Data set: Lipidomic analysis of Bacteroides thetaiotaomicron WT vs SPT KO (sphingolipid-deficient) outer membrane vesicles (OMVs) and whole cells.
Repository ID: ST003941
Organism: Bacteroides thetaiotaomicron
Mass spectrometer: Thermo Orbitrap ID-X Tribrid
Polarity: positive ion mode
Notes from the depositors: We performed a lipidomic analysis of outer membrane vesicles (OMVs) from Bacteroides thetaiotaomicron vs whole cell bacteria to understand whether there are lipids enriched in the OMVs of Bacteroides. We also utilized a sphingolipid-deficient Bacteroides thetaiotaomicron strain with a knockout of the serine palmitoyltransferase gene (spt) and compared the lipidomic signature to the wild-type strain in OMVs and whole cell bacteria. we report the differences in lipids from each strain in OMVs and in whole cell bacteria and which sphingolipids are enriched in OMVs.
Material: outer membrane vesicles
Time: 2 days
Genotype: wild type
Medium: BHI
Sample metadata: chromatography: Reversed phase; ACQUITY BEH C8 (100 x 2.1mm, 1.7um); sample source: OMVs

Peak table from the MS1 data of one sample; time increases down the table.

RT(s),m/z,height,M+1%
221,418.353,7.4e4,25
221,326.305,7.1e4,-
221,436.363,6.5e4,-
221,483.353,5.3e4,-
221,311.185,3.6e5,19
221,333.167,2.4e5,17
221,279.217,1.7e5,16
221,358.332,9.3e4,-
221,332.183,8.3e4,-
221,406.896,6.4e4,-
221,295.274,6.3e4,-
222,344.316,3.0e5,22
222,296.220,1.8e5,23
222,901.368,1.4e5,36
222,242.211,1.2e5,-
222,264.194,5.9e4,-
222,557.257,2.2e5,30
222,337.105,1.7e5,-
222,309.204,1.6e5,13
222,346.332,1.0e5,24
222,552.302,1.0e5,27
222,824.391,2.6e5,39
222,467.204,1.2e5,-
223,269.172,1.1e5,-
223,377.172,9.2e4,-
223,225.091,8.4e4,-
223,295.190,3.7e5,16
223,262.123,2.2e5,-
223,752.370,1.3e5,-
223,337.180,1.1e5,-
223,371.240,9.9e4,-
223,594.312,7.6e4,-
223,282.279,5.0e4,-
224,450.270,1.6e5,-
224,300.290,1.3e5,-
224,455.225,1.0e5,-
224,453.188,4.1e5,-
224,484.348,2.8e5,15
224,339.155,2.2e5,-
224,299.162,2.1e5,-
